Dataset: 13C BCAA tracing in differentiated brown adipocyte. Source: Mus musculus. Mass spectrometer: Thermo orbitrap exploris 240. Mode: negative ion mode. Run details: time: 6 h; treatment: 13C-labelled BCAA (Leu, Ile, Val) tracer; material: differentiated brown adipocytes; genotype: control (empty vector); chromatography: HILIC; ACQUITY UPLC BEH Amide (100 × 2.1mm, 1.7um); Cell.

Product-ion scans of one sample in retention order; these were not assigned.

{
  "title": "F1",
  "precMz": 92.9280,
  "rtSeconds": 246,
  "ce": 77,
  "moz": [51.8977, 68.0530, 73.9932, 86.0603, 92.9281],
  "RelativeIntensity": [67, 67, 74, 64, 999]
}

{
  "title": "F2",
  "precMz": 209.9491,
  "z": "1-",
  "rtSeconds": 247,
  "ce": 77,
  "moz": [61.9884, 209.9491],
  "RelativeIntensity": [999, 319]
}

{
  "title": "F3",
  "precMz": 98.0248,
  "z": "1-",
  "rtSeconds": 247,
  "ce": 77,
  "moz": [61.9883, 71.0140, 98.0248],
  "RelativeIntensity": [11, 8, 999]
}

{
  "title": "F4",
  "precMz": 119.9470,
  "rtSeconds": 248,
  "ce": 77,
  "moz": [45.9935, 61.9883, 79.9573, 119.9470],
  "RelativeIntensity": [26, 999, 27, 60]
}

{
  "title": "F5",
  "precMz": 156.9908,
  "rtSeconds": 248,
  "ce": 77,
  "moz": [50.0580, 59.0138, 61.9883, 112.9225],
  "RelativeIntensity": [22, 999, 203, 451]
}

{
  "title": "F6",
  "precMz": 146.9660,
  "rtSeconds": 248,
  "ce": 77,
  "moz": [45.9935, 61.9883],
  "RelativeIntensity": [30, 999]
}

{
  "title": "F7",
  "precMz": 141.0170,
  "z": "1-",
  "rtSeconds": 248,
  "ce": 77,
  "moz": [59.0139],
  "RelativeIntensity": [999]
}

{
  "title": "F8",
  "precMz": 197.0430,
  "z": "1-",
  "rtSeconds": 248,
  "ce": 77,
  "moz": [45.9935, 61.9883, 76.9701, 126.0562, 134.0470, 134.8657, 178.9840],
  "RelativeIntensity": [32, 999, 33, 22, 24, 50, 74]
}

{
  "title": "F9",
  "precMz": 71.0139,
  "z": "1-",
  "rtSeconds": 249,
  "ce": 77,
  "moz": [41.0033, 41.9317, 43.0189, 44.0142, 49.8942, 51.9164, 57.5059, 71.0139],
  "RelativeIntensity": [203, 24, 52, 33, 28, 29, 28, 999]
}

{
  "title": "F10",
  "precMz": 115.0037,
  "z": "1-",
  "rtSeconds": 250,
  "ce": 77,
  "moz": [41.0033, 43.0189, 44.9982, 71.0139, 87.0088, 115.0037],
  "RelativeIntensity": [126, 79, 103, 999, 33, 442]
}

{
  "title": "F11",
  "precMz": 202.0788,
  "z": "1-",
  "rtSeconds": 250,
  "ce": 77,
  "moz": [59.0139, 61.9883, 159.0331, 174.9927],
  "RelativeIntensity": [999, 232, 84, 70]
}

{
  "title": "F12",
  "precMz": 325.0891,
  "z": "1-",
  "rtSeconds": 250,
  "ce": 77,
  "moz": [61.9883],
  "RelativeIntensity": [999]
}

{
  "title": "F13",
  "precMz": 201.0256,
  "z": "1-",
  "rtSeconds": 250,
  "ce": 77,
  "moz": [59.0138, 61.9883, 157.0356, 159.0151, 201.0254],
  "RelativeIntensity": [999, 65, 63, 30, 112]
}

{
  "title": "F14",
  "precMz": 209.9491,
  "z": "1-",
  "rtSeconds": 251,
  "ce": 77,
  "moz": [61.9883, 209.9490],
  "RelativeIntensity": [999, 300]
}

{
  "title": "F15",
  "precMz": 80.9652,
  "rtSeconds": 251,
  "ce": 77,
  "moz": [63.9624, 80.9652],
  "RelativeIntensity": [6, 999]
}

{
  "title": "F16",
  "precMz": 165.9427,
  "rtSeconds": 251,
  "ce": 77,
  "moz": [41.9986, 45.9935, 61.9883, 80.9653, 97.0410, 101.9808, 136.0170, 139.0517],
  "RelativeIntensity": [33, 46, 999, 63, 28, 312, 30, 21]
}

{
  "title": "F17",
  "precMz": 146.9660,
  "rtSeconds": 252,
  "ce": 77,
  "moz": [45.9935, 61.9884],
  "RelativeIntensity": [27, 999]
}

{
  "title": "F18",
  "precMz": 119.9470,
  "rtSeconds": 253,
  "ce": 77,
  "moz": [45.9935, 61.9884, 79.9575, 119.9471],
  "RelativeIntensity": [30, 999, 28, 50]
}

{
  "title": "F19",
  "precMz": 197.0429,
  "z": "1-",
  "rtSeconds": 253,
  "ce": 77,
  "moz": [45.9935, 61.9883, 76.9702, 126.0564, 134.8653, 154.9476, 178.9840],
  "RelativeIntensity": [33, 999, 58, 36, 86, 31, 97]
}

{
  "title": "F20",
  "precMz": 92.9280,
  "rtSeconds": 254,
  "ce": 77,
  "moz": [41.9134, 68.9374, 92.9280],
  "RelativeIntensity": [81, 73, 999]
}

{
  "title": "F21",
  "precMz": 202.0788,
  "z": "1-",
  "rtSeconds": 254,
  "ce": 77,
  "moz": [47.9110, 59.0138, 61.0182, 61.9883, 78.9524, 85.0297, 120.0529, 138.0945, 159.0338, 160.9776, 164.1328, 174.9928, 191.1628],
  "RelativeIntensity": [33, 999, 38, 247, 29, 34, 30, 31, 31, 34, 33, 53, 32]
}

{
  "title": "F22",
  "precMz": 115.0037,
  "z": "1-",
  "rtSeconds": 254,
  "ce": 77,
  "moz": [41.0033, 43.0189, 44.9982, 71.0139, 72.0172, 87.0088, 115.0038],
  "RelativeIntensity": [140, 94, 99, 999, 26, 36, 382]
}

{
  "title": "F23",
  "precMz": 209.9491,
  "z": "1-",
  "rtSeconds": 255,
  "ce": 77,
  "moz": [61.9884, 78.9590, 152.9959, 209.9491],
  "RelativeIntensity": [999, 25, 24, 265]
}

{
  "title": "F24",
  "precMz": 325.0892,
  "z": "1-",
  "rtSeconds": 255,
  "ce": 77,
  "moz": [61.9884, 135.0313, 267.0738],
  "RelativeIntensity": [999, 40, 23]
}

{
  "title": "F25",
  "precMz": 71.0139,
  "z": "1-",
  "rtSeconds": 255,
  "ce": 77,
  "moz": [41.0033, 42.9882, 43.0189, 44.5294, 44.9983, 45.7365, 53.0034, 58.5046, 71.0139],
  "RelativeIntensity": [129, 30, 72, 35, 26, 27, 51, 30, 999]
}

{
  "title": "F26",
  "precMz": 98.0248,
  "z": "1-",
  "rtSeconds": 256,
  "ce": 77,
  "moz": [56.9275, 61.9883, 98.0247],
  "RelativeIntensity": [7, 27, 999]
}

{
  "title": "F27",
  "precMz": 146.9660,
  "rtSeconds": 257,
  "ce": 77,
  "moz": [45.9935, 61.9884],
  "RelativeIntensity": [31, 999]
}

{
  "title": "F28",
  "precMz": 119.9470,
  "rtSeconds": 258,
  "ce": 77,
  "moz": [45.9935, 61.9884, 119.9471],
  "RelativeIntensity": [38, 999, 70]
}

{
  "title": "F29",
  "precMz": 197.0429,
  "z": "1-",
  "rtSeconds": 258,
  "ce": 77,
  "moz": [45.9935, 61.9883, 76.9702, 84.0453, 126.0563, 134.0471, 134.8656, 178.9838],
  "RelativeIntensity": [22, 999, 56, 26, 56, 24, 80, 155]
}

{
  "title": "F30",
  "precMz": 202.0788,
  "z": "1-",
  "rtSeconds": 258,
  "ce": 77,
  "moz": [59.0139, 60.0172, 61.0181, 61.9883, 108.9221, 137.9406],
  "RelativeIntensity": [999, 53, 38, 258, 36, 38]
}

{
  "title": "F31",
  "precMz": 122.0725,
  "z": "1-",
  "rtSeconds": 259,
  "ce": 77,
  "moz": [45.9935, 61.0205, 61.9884, 63.9927, 76.0398, 79.9574, 91.0586, 94.0300, 94.9809, 122.0727],
  "RelativeIntensity": [24, 359, 999, 34, 27, 469, 673, 37, 214, 350]
}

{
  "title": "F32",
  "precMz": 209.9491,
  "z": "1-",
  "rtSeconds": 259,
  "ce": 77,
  "moz": [61.9884, 209.9491],
  "RelativeIntensity": [999, 287]
}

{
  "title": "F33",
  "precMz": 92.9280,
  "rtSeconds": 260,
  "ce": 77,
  "moz": [79.0388, 85.0236, 92.9281],
  "RelativeIntensity": [153, 139, 999]
}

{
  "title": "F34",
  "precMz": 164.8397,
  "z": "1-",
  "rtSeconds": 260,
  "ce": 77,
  "moz": [42.1633, 42.4038, 44.8121, 49.5857, 52.4710, 54.8324, 75.6956, 78.9987, 83.6909, 86.4156, 101.8542, 129.6836, 132.8680],
  "RelativeIntensity": [57, 67, 71, 58, 62, 58, 61, 64, 66, 60, 61, 62, 999]
}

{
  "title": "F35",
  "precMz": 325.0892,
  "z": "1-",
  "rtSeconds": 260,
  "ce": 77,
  "moz": [61.9883, 79.9574, 124.0076, 135.0314, 195.0446, 223.0397, 267.0736],
  "RelativeIntensity": [999, 63, 37, 136, 20, 36, 176]
}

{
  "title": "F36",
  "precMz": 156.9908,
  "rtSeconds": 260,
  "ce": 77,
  "moz": [59.0139, 112.9226, 154.9392],
  "RelativeIntensity": [999, 305, 22]
}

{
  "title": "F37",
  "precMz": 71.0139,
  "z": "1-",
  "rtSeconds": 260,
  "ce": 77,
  "moz": [41.0033, 43.0190, 44.9983, 51.4762, 71.0139],
  "RelativeIntensity": [205, 79, 44, 25, 999]
}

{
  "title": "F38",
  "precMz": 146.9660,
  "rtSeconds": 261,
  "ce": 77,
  "moz": [45.9935, 61.9884],
  "RelativeIntensity": [31, 999]
}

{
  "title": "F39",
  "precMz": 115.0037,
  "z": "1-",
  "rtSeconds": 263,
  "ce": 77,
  "moz": [41.0033, 43.0189, 44.9982, 71.0139, 87.0088, 115.0038],
  "RelativeIntensity": [114, 79, 90, 999, 31, 461]
}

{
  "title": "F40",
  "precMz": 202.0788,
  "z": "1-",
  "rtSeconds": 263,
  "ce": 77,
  "moz": [59.0139, 61.9884, 88.9582, 115.0213, 159.0337, 163.0979],
  "RelativeIntensity": [999, 298, 43, 51, 50, 38]
}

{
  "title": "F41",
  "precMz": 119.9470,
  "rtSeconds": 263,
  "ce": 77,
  "moz": [61.9884, 79.9576, 119.9472],
  "RelativeIntensity": [999, 24, 76]
}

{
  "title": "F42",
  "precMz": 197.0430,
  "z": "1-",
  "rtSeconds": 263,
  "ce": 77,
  "moz": [47.0076, 53.0332, 61.9884, 74.9104, 76.9703, 126.0562, 134.0475, 134.8656, 178.9840, 180.1269],
  "RelativeIntensity": [25, 23, 999, 23, 72, 62, 31, 68, 99, 24]
}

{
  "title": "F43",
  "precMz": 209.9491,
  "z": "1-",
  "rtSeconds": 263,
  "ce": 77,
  "moz": [61.9884, 209.9492],
  "RelativeIntensity": [999, 302]
}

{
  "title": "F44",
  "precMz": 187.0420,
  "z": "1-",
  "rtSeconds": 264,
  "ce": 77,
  "moz": [42.9997, 71.0139, 115.0209, 187.0419],
  "RelativeIntensity": [159, 34, 562, 999]
}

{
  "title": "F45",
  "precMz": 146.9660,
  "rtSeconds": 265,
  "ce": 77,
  "moz": [45.9935, 61.9884, 89.0245],
  "RelativeIntensity": [24, 999, 37]
}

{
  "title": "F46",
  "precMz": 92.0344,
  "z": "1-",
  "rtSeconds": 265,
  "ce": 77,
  "moz": [43.0100, 44.0224, 45.0257, 46.0266, 74.0241, 90.0189, 92.0347],
  "RelativeIntensity": [37, 15, 286, 10, 8, 7, 999]
}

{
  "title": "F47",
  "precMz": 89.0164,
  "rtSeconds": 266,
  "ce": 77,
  "moz": [41.0033, 43.0190, 71.0139, 87.0089],
  "RelativeIntensity": [190, 999, 44, 36]
}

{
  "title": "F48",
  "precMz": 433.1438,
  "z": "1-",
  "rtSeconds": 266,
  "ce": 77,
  "moz": [61.0643, 61.9884, 72.8954, 103.9906, 106.9188, 115.0211, 123.9579, 186.0464, 187.0419, 188.0456, 227.7947],
  "RelativeIntensity": [29, 210, 29, 29, 110, 96, 35, 34, 999, 35, 31]
}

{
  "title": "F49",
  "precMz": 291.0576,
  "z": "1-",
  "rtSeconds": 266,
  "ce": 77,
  "moz": [61.9885, 72.9933, 87.0091, 89.0246, 129.0045, 148.9680, 184.9943, 199.0100, 201.0256],
  "RelativeIntensity": [35, 25, 35, 34, 269, 26, 75, 377, 999]
}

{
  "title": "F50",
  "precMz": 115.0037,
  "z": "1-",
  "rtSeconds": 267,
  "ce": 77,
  "moz": [41.0033, 42.9997, 43.0190, 44.9982, 71.0139, 72.0173, 87.0088, 115.0038],
  "RelativeIntensity": [149, 82, 84, 96, 999, 21, 32, 413]
}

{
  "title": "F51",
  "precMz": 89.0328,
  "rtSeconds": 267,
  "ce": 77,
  "moz": [41.0033, 43.0189, 71.0139, 87.0088],
  "RelativeIntensity": [141, 999, 46, 43]
}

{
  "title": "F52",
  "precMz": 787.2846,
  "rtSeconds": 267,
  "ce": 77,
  "moz": [146.9658, 302.8542, 455.1829, 504.1067],
  "RelativeIntensity": [999, 714, 713, 796]
}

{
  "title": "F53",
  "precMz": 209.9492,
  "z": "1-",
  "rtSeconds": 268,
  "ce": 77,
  "moz": [61.9884, 78.9591, 152.9962, 209.9493],
  "RelativeIntensity": [999, 23, 32, 302]
}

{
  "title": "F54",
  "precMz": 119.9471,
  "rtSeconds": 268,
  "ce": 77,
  "moz": [45.9936, 61.9884, 79.9576, 119.9472],
  "RelativeIntensity": [32, 999, 35, 68]
}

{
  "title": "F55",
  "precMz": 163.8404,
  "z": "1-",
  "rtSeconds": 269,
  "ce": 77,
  "moz": [66.0098, 90.0098, 117.0209, 134.0235, 163.8405],
  "RelativeIntensity": [84, 152, 150, 954, 999]
}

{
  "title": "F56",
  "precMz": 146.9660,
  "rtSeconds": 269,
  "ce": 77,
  "moz": [45.9935, 61.9884, 89.0245, 146.9659],
  "RelativeIntensity": [24, 999, 22, 20]
}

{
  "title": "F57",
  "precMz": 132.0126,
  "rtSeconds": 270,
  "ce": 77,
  "moz": [41.0308, 42.0034, 42.9998, 43.0238, 44.9983, 45.0543, 51.9717, 59.0413, 62.8905, 70.9665, 87.0362, 114.0247, 115.0212, 132.0126],
  "RelativeIntensity": [97, 75, 77, 48, 214, 48, 49, 110, 50, 49, 708, 154, 78, 999]
}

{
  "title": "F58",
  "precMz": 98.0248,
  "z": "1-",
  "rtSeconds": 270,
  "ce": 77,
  "moz": [61.9884, 65.0532, 71.0140, 98.0248],
  "RelativeIntensity": [28, 16, 18, 999]
}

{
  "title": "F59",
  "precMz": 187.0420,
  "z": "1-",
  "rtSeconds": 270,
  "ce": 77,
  "moz": [42.9997, 71.0139, 115.0210, 187.0420],
  "RelativeIntensity": [142, 24, 503, 999]
}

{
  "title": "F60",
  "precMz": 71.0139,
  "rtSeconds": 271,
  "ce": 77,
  "moz": [41.0034, 41.4955, 43.0190, 44.8069, 44.9983, 46.1893, 50.0720, 53.3013, 62.3933, 66.0065, 71.0140],
  "RelativeIntensity": [195, 22, 97, 22, 23, 22, 24, 21, 25, 21, 999]
}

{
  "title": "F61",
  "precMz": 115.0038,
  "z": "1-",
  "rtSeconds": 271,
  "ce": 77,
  "moz": [41.0033, 42.9997, 43.0189, 44.9982, 71.0139, 72.0173, 87.0088, 115.0038],
  "RelativeIntensity": [148, 39, 90, 101, 999, 23, 37, 393]
}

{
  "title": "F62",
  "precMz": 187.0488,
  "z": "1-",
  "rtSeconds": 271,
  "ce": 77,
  "moz": [42.9997, 71.0139, 115.0209],
  "RelativeIntensity": [263, 59, 999]
}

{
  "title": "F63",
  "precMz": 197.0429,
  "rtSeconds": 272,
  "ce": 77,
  "moz": [45.9935, 61.9884, 80.0544, 126.0563, 134.0474, 134.8658, 178.9841],
  "RelativeIntensity": [26, 999, 22, 68, 32, 41, 88]
}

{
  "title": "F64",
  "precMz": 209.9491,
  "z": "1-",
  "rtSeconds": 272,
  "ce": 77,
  "moz": [61.9884, 78.9591, 152.9961, 209.9491],
  "RelativeIntensity": [999, 47, 52, 360]
}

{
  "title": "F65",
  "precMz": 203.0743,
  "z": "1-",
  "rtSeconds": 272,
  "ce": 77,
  "moz": [59.0139, 67.9227, 69.1023, 78.0124, 90.9568, 142.1282],
  "RelativeIntensity": [999, 168, 164, 185, 190, 185]
}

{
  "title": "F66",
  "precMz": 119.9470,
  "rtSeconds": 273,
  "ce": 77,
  "moz": [45.9935, 61.9884, 79.9575, 119.9473],
  "RelativeIntensity": [27, 999, 186, 46]
}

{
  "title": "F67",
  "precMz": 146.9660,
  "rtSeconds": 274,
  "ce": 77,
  "moz": [45.9935, 61.9884],
  "RelativeIntensity": [26, 999]
}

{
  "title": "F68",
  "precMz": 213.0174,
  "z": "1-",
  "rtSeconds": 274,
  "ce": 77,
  "moz": [51.9018, 61.9885, 86.9606, 109.1140, 123.0569, 132.0126, 132.9819],
  "RelativeIntensity": [27, 72, 31, 29, 35, 999, 119]
}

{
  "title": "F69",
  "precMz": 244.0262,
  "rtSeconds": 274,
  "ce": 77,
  "moz": [61.9885, 68.0893, 89.0244, 89.9163, 99.9261, 132.0126, 135.9458, 144.9944, 244.0267],
  "RelativeIntensity": [153, 70, 999, 76, 209, 714, 64, 320, 131]
}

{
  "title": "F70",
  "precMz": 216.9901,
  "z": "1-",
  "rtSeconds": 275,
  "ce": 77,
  "moz": [59.0139, 61.9884, 89.0246, 90.9715, 117.9582, 174.9925],
  "RelativeIntensity": [999, 337, 36, 22, 29, 296]
}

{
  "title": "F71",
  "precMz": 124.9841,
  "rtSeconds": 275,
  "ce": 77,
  "moz": [45.9935, 61.9884, 81.9531, 121.0896],
  "RelativeIntensity": [43, 999, 27, 23]
}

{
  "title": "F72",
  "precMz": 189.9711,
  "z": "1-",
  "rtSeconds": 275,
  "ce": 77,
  "moz": [50.0037, 61.9883, 65.0146, 66.0099, 68.0143, 90.9391, 92.0255, 115.0208, 119.0365, 132.0125, 144.0201, 147.0313, 148.0154, 189.9720],
  "RelativeIntensity": [75, 49, 33, 112, 39, 79, 49, 35, 195, 157, 39, 999, 114, 36]
}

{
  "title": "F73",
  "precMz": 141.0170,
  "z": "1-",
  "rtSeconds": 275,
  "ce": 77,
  "moz": [59.0139],
  "RelativeIntensity": [999]
}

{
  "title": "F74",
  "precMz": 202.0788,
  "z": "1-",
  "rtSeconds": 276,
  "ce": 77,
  "moz": [59.0139, 61.9884, 113.0247, 159.0337, 160.9769],
  "RelativeIntensity": [999, 199, 43, 53, 36]
}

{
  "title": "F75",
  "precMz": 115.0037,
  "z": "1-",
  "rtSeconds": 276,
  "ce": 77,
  "moz": [41.0033, 43.0189, 44.9982, 71.0139, 87.0089, 115.0038],
  "RelativeIntensity": [143, 87, 101, 999, 36, 384]
}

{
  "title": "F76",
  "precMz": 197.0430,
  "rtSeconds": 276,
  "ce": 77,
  "moz": [45.9936, 61.9884, 76.9701, 126.0563, 178.9839],
  "RelativeIntensity": [29, 999, 41, 61, 88]
}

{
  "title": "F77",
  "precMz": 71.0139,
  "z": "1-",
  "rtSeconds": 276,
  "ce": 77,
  "moz": [41.0033, 43.0190, 44.9982, 49.9681, 50.4476, 53.0032, 54.5557, 71.0139],
  "RelativeIntensity": [196, 78, 30, 30, 27, 31, 30, 999]
}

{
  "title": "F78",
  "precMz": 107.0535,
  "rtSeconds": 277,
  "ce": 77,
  "moz": [58.0290, 76.0396, 107.0536],
  "RelativeIntensity": [39, 999, 431]
}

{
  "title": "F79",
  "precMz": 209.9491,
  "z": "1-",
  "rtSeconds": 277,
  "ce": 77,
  "moz": [61.9884, 78.9592, 152.9962, 209.9490],
  "RelativeIntensity": [999, 31, 43, 216]
}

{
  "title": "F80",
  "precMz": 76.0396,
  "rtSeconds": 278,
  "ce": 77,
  "moz": [58.0290, 76.0396],
  "RelativeIntensity": [57, 999]
}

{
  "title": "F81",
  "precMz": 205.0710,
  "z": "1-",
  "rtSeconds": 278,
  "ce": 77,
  "moz": [61.9884, 107.0534, 115.0209, 205.0709],
  "RelativeIntensity": [56, 27, 999, 406]
}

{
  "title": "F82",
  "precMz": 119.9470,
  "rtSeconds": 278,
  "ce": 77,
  "moz": [45.9935, 61.9884, 79.9575, 119.9472],
  "RelativeIntensity": [25, 999, 64, 49]
}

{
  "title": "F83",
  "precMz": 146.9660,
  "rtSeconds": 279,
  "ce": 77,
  "moz": [45.9935, 61.9884],
  "RelativeIntensity": [32, 999]
}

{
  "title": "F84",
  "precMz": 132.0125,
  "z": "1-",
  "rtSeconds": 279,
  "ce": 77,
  "moz": [41.0308, 42.0033, 44.9983, 45.9032, 51.9829, 59.0415, 69.8952, 87.0362, 132.0126],
  "RelativeIntensity": [52, 48, 98, 41, 35, 99, 35, 365, 999]
}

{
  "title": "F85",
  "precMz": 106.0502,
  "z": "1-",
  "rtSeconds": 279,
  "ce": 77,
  "moz": [58.0290, 59.9966, 75.0363, 76.0396, 106.0502],
  "RelativeIntensity": [43, 61, 225, 999, 147]
}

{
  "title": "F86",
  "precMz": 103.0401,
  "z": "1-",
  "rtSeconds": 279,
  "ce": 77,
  "moz": [55.0190, 58.0380, 59.0139, 73.0295, 103.0401],
  "RelativeIntensity": [23, 63, 90, 999, 505]
}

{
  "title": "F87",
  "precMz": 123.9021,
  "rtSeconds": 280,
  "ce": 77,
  "moz": [41.9985, 61.9883, 66.0255, 79.9575, 91.9694, 123.9022],
  "RelativeIntensity": [36, 97, 19, 24, 17, 999]
}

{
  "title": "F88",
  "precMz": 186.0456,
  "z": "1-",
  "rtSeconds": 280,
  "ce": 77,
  "moz": [42.9997, 71.0139, 115.0208],
  "RelativeIntensity": [482, 67, 999]
}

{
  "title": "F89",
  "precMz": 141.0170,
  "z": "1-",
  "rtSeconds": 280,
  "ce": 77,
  "moz": [59.0139],
  "RelativeIntensity": [999]
}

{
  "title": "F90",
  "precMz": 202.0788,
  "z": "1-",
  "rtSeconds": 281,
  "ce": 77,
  "moz": [59.0138, 61.9883, 87.0088, 115.0207, 134.0482, 159.0331, 160.9766, 174.9924, 194.8271],
  "RelativeIntensity": [999, 170, 46, 27, 24, 37, 44, 29, 28]
}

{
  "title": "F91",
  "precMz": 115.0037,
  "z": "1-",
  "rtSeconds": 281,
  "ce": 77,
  "moz": [41.0033, 43.0189, 44.9982, 71.0139, 87.0088, 115.0038],
  "RelativeIntensity": [137, 86, 97, 999, 44, 418]
}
